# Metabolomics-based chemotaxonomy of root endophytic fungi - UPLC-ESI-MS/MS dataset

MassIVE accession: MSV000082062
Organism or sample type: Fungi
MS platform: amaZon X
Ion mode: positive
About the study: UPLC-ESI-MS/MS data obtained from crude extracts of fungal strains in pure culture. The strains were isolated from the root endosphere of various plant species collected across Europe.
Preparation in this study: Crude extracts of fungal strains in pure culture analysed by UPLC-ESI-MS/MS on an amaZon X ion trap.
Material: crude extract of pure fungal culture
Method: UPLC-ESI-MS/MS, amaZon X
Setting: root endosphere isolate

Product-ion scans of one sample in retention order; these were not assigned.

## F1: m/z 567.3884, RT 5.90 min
274.2438;0.11,
308.8970;0.11,
336.9529;0.11,
395.0714;0.14,
416.7847;0.11,
463.8974;0.14,
504.1120;0.12,
505.1635;0.43,
513.1015;0.11,
533.2009;0.11,
547.1716;0.54,
548.1451;0.24,
549.2558;1.00,
550.2286;0.54

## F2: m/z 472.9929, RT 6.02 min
248.0560;1.00,
251.0220;0.26,
260.8343;0.19,
351.1475;0.25,
417.1074;0.54,
426.9281;0.23,
435.0662;0.32,
436.1103;0.40,
437.0397;0.23,
438.1156;0.46,
453.0794;0.59,
454.2480;0.36,
454.7731;0.47,
455.1936;0.58

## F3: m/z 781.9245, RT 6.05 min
378.9501;0.26,
381.0526;0.42,
409.9323;0.89,
426.8968;0.33,
565.4601;0.19,
605.0107;0.21,
722.3703;0.23,
724.2859;0.29,
744.3280;0.22,
746.1830;0.27,
762.1091;1.00,
763.1393;0.19,
764.2366;0.38,
765.2890;0.23

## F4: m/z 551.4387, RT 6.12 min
262.9694;0.04,
275.1469;0.06,
281.0200;1.00,
282.0205;0.09,
307.0753;0.04,
363.0302;0.34,
364.1291;0.07,
365.1076;0.06,
515.2473;0.12,
516.1582;0.04,
531.1829;0.18,
532.2421;0.04,
533.2632;0.61,
534.2777;0.19

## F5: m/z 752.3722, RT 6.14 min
277.0792;0.06,
365.2856;0.06,
393.9200;0.05,
516.1353;0.07,
623.1292;0.07,
641.2062;0.14,
690.2424;0.06,
709.3225;0.05,
716.1938;0.16,
717.1739;0.09,
732.1871;0.13,
733.1994;0.17,
734.2099;1.00,
735.2359;0.32

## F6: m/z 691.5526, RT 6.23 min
292.8906;0.05,
308.9151;0.04,
319.0060;0.03,
320.9482;0.08,
336.9407;0.19,
338.9590;0.07,
629.1617;0.47,
630.1445;0.21,
643.1415;0.07,
647.1628;0.04,
655.1206;0.20,
656.1430;0.09,
673.1200;1.00,
674.1059;0.35

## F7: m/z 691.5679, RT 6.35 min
336.9706;0.27,
629.1337;0.41,
643.1226;0.24,
655.1801;0.13,
656.1530;0.65,
657.1124;0.25,
660.1719;0.81,
660.3130;0.16,
661.1888;0.22,
662.1921;0.16,
672.1298;0.29,
673.0899;0.91,
674.0907;1.00,
675.0959;0.14

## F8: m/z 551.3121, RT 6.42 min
265.0532;0.01,
281.0110;0.02,
445.2749;0.02,
465.1540;0.01,
515.2853;0.06,
516.1036;0.03,
517.2173;0.01,
519.2911;0.01,
530.2083;0.02,
531.2589;0.11,
532.2417;0.04,
533.2269;1.00,
534.2437;0.28,
535.2521;0.02

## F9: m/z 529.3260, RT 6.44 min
333.1026;0.19,
405.0490;0.22,
421.2010;0.12,
439.1396;0.45,
440.2031;0.14,
457.1888;0.69,
458.1814;0.25,
473.1238;0.11,
474.1955;0.11,
475.1954;1.00,
476.1777;0.26,
493.2223;0.56,
511.0779;0.34,
511.3026;0.11

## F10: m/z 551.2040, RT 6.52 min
275.0343;0.06,
277.0972;0.04,
279.0252;0.84,
280.0084;0.22,
280.9992;0.06,
320.9906;0.07,
349.0573;0.06,
363.0663;0.11,
365.1379;0.07,
513.1284;0.07,
531.2144;1.00,
532.2360;0.44,
533.2279;0.62,
534.1769;0.16

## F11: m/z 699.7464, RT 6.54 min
244.9010;0.06,
297.9480;0.12,
340.8780;0.07,
360.8345;0.07,
362.8340;0.09,
520.1321;0.17,
639.2834;1.00,
640.2778;0.46,
661.1230;0.07,
679.2202;0.20,
680.2393;0.11,
681.0542;0.08,
681.2991;0.07,
682.1885;0.16

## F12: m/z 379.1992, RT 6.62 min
158.9662;0.03,
224.9002;0.03,
225.8037;0.01,
242.9016;0.28,
243.9420;0.05,
259.1165;0.01,
316.9290;0.02,
360.9318;1.00,
361.9085;0.27

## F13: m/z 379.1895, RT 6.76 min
224.9464;0.04,
242.8775;0.21,
244.0831;0.02,
247.1149;0.01,
252.9278;0.02,
283.2089;0.01,
316.9602;0.03,
318.8339;0.02,
358.8655;0.02,
359.1595;0.02,
359.9596;0.01,
360.8952;1.00,
361.9620;0.27

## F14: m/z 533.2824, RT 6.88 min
265.0248;0.19,
276.8936;0.07,
277.1658;0.08,
281.0272;1.00,
282.0527;0.11,
291.0657;0.21,
347.0801;0.24,
413.1256;0.10,
501.0224;0.07,
513.1591;0.59,
514.1274;0.07,
515.2244;0.86,
516.1501;0.11,
516.3537;0.14

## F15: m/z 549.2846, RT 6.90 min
276.9879;0.03,
278.9702;0.13,
363.0193;0.04,
365.1262;0.03,
449.1953;0.03,
475.0595;0.03,
493.0573;0.02,
511.1558;0.08,
528.2087;0.06,
529.2119;0.54,
530.1917;0.13,
531.2199;1.00,
532.2133;0.24,
533.1558;0.04

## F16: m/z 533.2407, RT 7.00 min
265.0676;0.25,
275.0889;0.07,
277.0474;0.13,
280.9993;0.84,
291.0641;0.08,
355.0320;0.09,
361.0447;0.10,
413.1042;0.16,
449.1301;0.14,
501.2230;0.08,
513.1325;0.48,
514.2494;0.17,
515.2221;1.00,
516.2352;0.23

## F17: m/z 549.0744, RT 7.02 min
276.9911;0.05,
346.9885;0.05,
431.1870;0.03,
433.1730;0.06,
449.2182;0.06,
493.1912;0.14,
494.1347;0.03,
503.1683;0.05,
511.1810;0.25,
512.2376;0.07,
529.1918;1.00,
530.1846;0.41,
531.2083;0.34,
532.1758;0.14

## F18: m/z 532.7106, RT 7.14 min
262.9970;0.07,
265.0736;0.25,
281.0530;0.18,
345.0342;0.10,
347.0348;0.13,
431.1137;0.08,
454.2072;0.10,
501.1768;0.05,
512.2795;0.09,
512.5286;0.07,
513.1456;1.00,
514.1876;0.48,
515.2583;0.54,
516.3064;0.08

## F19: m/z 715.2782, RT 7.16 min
337.0286;0.08,
493.1281;0.10,
654.9963;0.07,
655.2879;0.12,
669.1743;0.97,
670.1771;0.54,
671.1328;0.13,
680.1333;0.07,
695.1232;1.00,
696.1023;0.37,
696.3556;0.11,
697.0842;0.16,
698.2221;0.27,
713.1389;0.06

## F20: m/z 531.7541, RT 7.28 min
275.0475;0.19,
281.0192;0.24,
289.0496;0.78,
291.0712;0.66,
326.9821;0.15,
345.0526;0.16,
471.1963;0.35,
472.0410;0.30,
499.1699;0.13,
511.1714;0.56,
513.1660;1.00,
514.1837;0.13,
514.9358;0.16,
515.2577;0.48

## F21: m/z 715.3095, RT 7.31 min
532.4293;0.25,
655.2422;0.51,
656.1289;0.29,
657.9905;0.24,
677.0702;0.73,
678.1099;0.30,
679.1590;0.53,
694.9601;0.41,
695.1455;0.48,
696.1750;1.00,
697.0911;0.24,
698.1786;0.25,
699.2184;0.32,
704.8344;0.24

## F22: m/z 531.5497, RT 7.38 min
193.1006;0.02,
262.9388;0.03,
279.0070;1.00,
280.0126;0.20,
413.1157;0.03,
451.1832;0.03,
495.2480;0.03,
501.1920;0.07,
502.1611;0.03,
511.2132;0.15,
512.0473;0.03,
513.1893;0.54,
514.2042;0.15,
515.2460;0.07

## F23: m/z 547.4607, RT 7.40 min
276.9485;0.03,
291.0376;0.02,
292.8961;0.02,
349.0059;0.03,
363.1254;0.05,
503.2983;0.03,
511.1952;0.23,
512.2222;0.06,
517.2974;0.03,
527.1914;0.16,
528.2232;0.05,
529.2029;1.00,
530.2189;0.27,
531.3032;0.08

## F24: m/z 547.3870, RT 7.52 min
259.0910;0.02,
277.0130;0.04,
279.0595;0.02,
486.1506;0.02,
503.2303;0.03,
504.2263;0.02,
509.1871;0.03,
511.1840;0.21,
512.1860;0.07,
527.2106;0.15,
528.2148;0.05,
529.2181;1.00,
530.2208;0.27,
531.2625;0.05

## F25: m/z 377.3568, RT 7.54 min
177.8880;0.04,
226.8507;0.14,
231.0532;0.04,
241.9594;0.06,
242.8725;0.06,
314.9460;0.64,
315.9474;0.20,
330.9903;0.05,
333.0536;0.05,
333.8972;0.07,
336.8340;0.06,
341.1468;0.06,
342.9489;0.04,
358.8983;1.00

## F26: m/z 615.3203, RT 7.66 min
308.8979;0.49,
309.9765;0.56,
310.9593;0.28,
393.9844;0.37,
394.6778;0.26,
458.2717;0.29,
468.9242;0.33,
554.0552;0.27,
579.0680;0.31,
594.5654;0.30,
595.0601;1.00,
596.0972;0.66,
597.0805;0.88,
598.2013;0.45

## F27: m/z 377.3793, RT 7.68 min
143.0220;0.67,
194.8967;0.43,
199.1464;0.47,
209.1135;0.28,
226.8645;0.28,
251.9280;0.64,
292.8779;0.61,
316.9266;0.28,
333.0526;0.51,
335.9906;1.00,
340.1464;0.47,
340.9562;0.07,
357.1157;0.93,
358.8730;0.17

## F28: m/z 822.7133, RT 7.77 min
314.9213;0.18,
346.9110;0.01,
360.9263;0.02,
419.0891;0.01,
420.1168;0.01,
420.9423;0.17,
421.9678;0.04,
422.9194;1.00,
790.2386;0.01

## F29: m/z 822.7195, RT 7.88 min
314.9268;0.23,
419.0601;0.06,
421.1087;0.35,
422.1323;0.17,
422.9201;1.00,
453.1006;0.06,
454.1500;0.07,
677.0624;0.07,
785.2204;0.07,
789.2565;0.06,
802.1380;0.08,
803.1901;0.12,
804.2772;0.15,
805.2958;0.12

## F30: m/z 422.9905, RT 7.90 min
175.1466;0.03,
183.0844;0.03,
254.9286;0.04,
314.9374;1.00,
315.9597;0.19,
346.8551;0.04,
360.8365;0.19,
365.1030;0.04,
377.0803;0.05,
386.1865;0.04,
402.9760;0.08,
404.0299;0.03,
404.2170;0.04,
405.0403;0.06

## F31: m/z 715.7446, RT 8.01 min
244.9438;0.13,
376.8629;0.16,
476.1259;0.11,
530.1263;0.16,
557.1929;0.17,
585.1919;0.09,
599.2253;0.66,
600.2189;0.26,
601.1857;0.09,
644.2307;0.12,
645.2544;1.00,
646.2888;0.34,
655.3134;0.56,
656.2891;0.22

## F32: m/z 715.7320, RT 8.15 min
376.9169;0.08,
478.9517;0.11,
497.0251;0.33,
523.0234;0.15,
599.2037;0.16,
600.2191;0.08,
627.1056;0.12,
645.2188;0.17,
653.1952;0.08,
655.2596;0.26,
681.0923;0.25,
695.2010;0.06,
697.1677;0.10,
699.1600;1.00

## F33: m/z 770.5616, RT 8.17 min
621.0182;0.20,
634.0594;0.19,
634.9973;0.17,
666.0582;0.14,
672.1217;0.12,
678.0641;0.38,
679.0472;0.23,
690.0645;0.45,
691.1152;0.28,
734.0956;1.00,
735.1710;0.40,
751.2626;0.12,
752.1206;0.75,
753.1110;0.46

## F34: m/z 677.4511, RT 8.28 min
292.9223;0.02,
308.9267;0.03,
336.9862;0.04,
465.0292;0.04,
467.0371;0.02,
482.9799;0.10,
484.0614;0.02,
623.1501;0.03,
641.1669;0.67,
642.1647;0.14,
657.2131;0.07,
658.2331;0.05,
659.1497;1.00,
660.1430;0.25

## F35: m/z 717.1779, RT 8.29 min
318.1376;0.14,
478.9719;0.14,
497.0211;0.24,
498.0161;0.10,
523.0072;0.06,
655.1304;0.11,
656.1102;0.07,
663.1106;0.05,
673.1295;0.07,
681.1475;0.22,
682.1639;0.13,
697.1878;0.06,
699.1542;1.00,
700.1608;0.39

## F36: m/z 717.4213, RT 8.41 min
403.8880;0.02,
494.9841;0.05,
496.0371;0.02,
513.0436;1.00,
514.0182;0.28,
515.0349;0.05,
539.0063;0.09,
679.1380;0.07,
680.1464;0.03,
681.1823;0.03,
697.1779;0.77,
698.1525;0.34,
699.1476;0.17,
700.1331;0.04

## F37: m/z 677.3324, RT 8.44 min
292.9616;0.03,
308.9469;0.06,
444.9313;0.05,
480.9597;0.11,
481.9544;0.04,
498.9792;0.88,
500.0055;0.32,
501.0224;0.05,
639.0863;0.14,
640.1207;0.07,
641.1356;0.03,
657.1503;1.00,
658.1015;0.43,
659.0895;0.11

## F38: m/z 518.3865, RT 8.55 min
183.9747;1.00,
184.9712;0.05,
381.8031;0.01,
457.1781;0.01,
498.0347;0.02,
498.8690;0.02,
499.1384;0.01,
500.1503;0.82,
501.1772;0.20

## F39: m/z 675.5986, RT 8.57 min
308.9960;0.02,
320.9652;0.06,
348.9028;0.02,
436.8470;0.02,
437.9994;0.03,
479.0502;0.04,
498.9849;0.06,
613.1281;0.02,
639.1519;0.36,
640.1326;0.14,
641.1550;0.04,
657.1208;1.00,
658.0936;0.35,
659.2097;0.06

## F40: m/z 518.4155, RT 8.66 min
183.9940;0.49,
184.9901;0.03,
334.9280;0.01,
413.8029;0.01,
439.9908;0.01,
456.9134;0.01,
457.1410;0.01,
475.3654;0.01,
483.1470;0.01,
498.2236;0.03,
499.1529;0.04,
500.1778;1.00,
501.1154;0.22,
501.3511;0.04

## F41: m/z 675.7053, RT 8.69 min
309.0245;0.07,
320.9569;0.06,
336.9077;0.06,
480.9941;0.05,
498.9911;0.10,
601.0836;0.06,
639.1438;0.24,
640.2045;0.10,
641.1515;0.41,
655.1409;0.17,
656.1658;0.09,
657.1428;1.00,
658.1660;0.46,
659.1667;0.50

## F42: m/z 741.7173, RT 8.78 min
336.9099;0.27,
375.0392;0.24,
381.9897;0.84,
387.0088;0.27,
509.0463;0.22,
681.3523;0.51,
707.0887;0.34,
708.0096;0.54,
708.2824;0.27,
721.2261;1.00,
722.2634;0.93,
723.1471;0.72,
724.2487;0.68,
725.1806;0.30

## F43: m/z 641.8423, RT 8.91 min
374.9459;0.06,
384.8772;0.02,
438.9576;0.03,
464.9693;0.10,
519.0382;0.03,
559.1348;0.04,
569.0638;1.00,
587.0758;0.63,
595.1450;0.03,
599.0996;0.04,
601.1707;0.03,
623.1251;0.95,
624.1136;0.41,
625.1055;0.32

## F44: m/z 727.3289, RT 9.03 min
344.1104;0.34,
344.8847;0.14,
345.2718;0.19,
374.9202;1.00,
382.8484;0.13,
615.0590;0.88,
616.1525;0.29,
649.0976;0.20,
663.0930;0.18,
673.0964;0.17,
707.0204;0.26,
708.0377;0.31,
709.1676;0.14,
710.1581;0.41

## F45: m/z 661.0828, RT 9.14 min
292.9527;0.15,
293.9438;0.07,
308.9772;0.87,
309.9801;0.14,
336.9287;0.11,
464.9920;0.07,
482.9872;0.10,
587.1010;0.81,
588.0967;0.25,
605.0410;0.08,
641.1285;1.00,
642.1223;0.44,
643.1661;0.97,
644.1322;0.25

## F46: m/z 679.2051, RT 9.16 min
308.9933;0.33,
310.0369;0.03,
483.0081;0.16,
484.0171;0.07,
485.0113;0.02,
641.1772;0.19,
642.2046;0.13,
643.1788;0.07,
658.4053;0.02,
659.1891;1.00,
659.5696;0.03,
660.1256;0.48,
661.1349;0.14,
661.8337;0.02

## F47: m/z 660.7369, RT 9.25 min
293.0426;0.02,
308.9193;0.08,
336.9138;0.02,
428.9198;0.04,
464.9810;0.09,
466.0030;0.04,
482.9851;0.58,
483.9848;0.19,
484.9745;0.02,
534.9943;0.02,
587.0439;0.03,
641.1580;1.00,
642.1448;0.41,
643.1403;0.11

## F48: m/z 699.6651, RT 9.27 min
479.0030;0.13,
480.0324;0.02,
497.0168;1.00,
498.0079;0.35,
498.9948;0.04,
522.9723;0.08,
524.0050;0.02,
663.1737;0.09,
664.2041;0.02,
679.0997;0.02,
680.1974;0.03,
681.1615;0.62,
682.1674;0.27,
683.1318;0.09

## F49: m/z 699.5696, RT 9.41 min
479.0128;0.18,
497.0149;1.00,
497.9994;0.21,
504.9720;0.03,
523.0042;0.15,
663.1313;0.09,
664.1411;0.05,
665.1620;0.10,
666.1845;0.03,
679.1284;0.20,
680.0745;0.08,
681.1407;0.54,
682.1450;0.23,
683.1413;0.40

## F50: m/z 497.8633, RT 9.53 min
144.0427;0.01,
236.0385;0.11,
237.0982;0.01,
478.2873;0.03,
479.2526;0.01,
480.2331;1.00,
481.1902;0.24

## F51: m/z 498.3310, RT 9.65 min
144.1000;0.02,
183.9844;0.22,
184.9844;0.01,
235.9988;0.09,
277.0093;0.03,
382.9777;0.01,
383.8813;0.02,
436.0887;0.02,
478.2125;0.74,
479.1723;0.24,
480.2196;1.00,
481.2457;0.42,
483.3968;0.01

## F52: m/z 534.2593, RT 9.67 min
197.9675;0.13,
296.9345;0.03,
314.9616;0.08,
402.9218;0.05,
419.7420;0.04,
422.3365;0.04,
423.0184;0.07,
498.9090;0.03,
500.1827;0.03,
513.8705;0.03,
515.2708;0.29,
515.7024;0.02,
516.2062;1.00,
517.2133;0.21

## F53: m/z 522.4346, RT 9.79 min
183.9530;1.00,
185.0276;0.07,
276.3343;0.01,
417.0420;0.01,
433.1481;0.05,
434.0848;0.02,
461.0913;0.02,
486.3343;0.01,
502.0768;0.01,
503.2539;0.01,
504.2195;0.93,
505.1757;0.23

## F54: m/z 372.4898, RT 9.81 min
115.9649;0.49,
116.1236;0.42,
265.1160;0.22,
266.8965;0.25,
282.1431;0.39,
283.0790;1.00,
284.1478;0.34,
297.1789;0.20,
300.2403;0.64,
301.2117;0.94,
335.9907;0.36,
354.1403;0.73,
355.0975;0.46,
358.8971;0.48

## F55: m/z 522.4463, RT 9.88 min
183.9870;0.34,
184.9656;0.01,
504.1981;1.00,
505.1978;0.26

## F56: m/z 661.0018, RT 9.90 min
293.0040;0.04,
308.9907;0.14,
310.0368;0.02,
438.8765;0.02,
482.9666;0.02,
587.0807;0.07,
605.1030;0.02,
615.1537;0.02,
625.1461;0.04,
641.1974;0.21,
642.2072;0.14,
643.1286;1.00,
643.6480;0.02,
644.2227;0.02

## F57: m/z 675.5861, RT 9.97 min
202.9745;0.39,
203.9914;0.03,
336.9246;0.03,
454.9588;0.77,
455.9835;0.25,
473.0303;0.11,
473.9908;0.03,
494.9870;0.03,
641.2114;0.05,
642.0963;0.04,
655.1703;0.10,
656.1628;0.04,
657.1233;1.00,
658.0920;0.36

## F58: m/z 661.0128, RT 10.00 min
292.9679;0.11,
294.9008;0.08,
308.9728;0.24,
336.9305;0.06,
482.9730;0.55,
483.9553;0.18,
585.0321;0.09,
587.0466;0.07,
603.0646;0.07,
605.0773;0.06,
631.1075;0.08,
641.1491;1.00,
642.1412;0.51,
643.1422;0.50

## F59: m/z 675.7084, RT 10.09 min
202.9245;0.08,
454.9244;0.18,
456.0239;0.10,
498.9755;0.22,
603.0182;0.06,
639.1482;0.06,
640.1574;0.09,
641.1910;0.06,
643.1722;0.06,
655.1439;0.10,
656.1269;0.06,
657.1762;1.00,
658.0789;0.44,
659.1749;0.12

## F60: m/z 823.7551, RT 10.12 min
368.9053;0.11,
423.0737;0.29,
477.1366;0.13,
490.0175;0.40,
569.1161;0.45,
623.2410;1.00,
624.3086;0.15,
677.2790;0.31,
678.2545;0.17,
695.2978;0.27,
751.3562;0.45,
752.3038;0.16,
769.3109;0.78,
770.3298;0.17
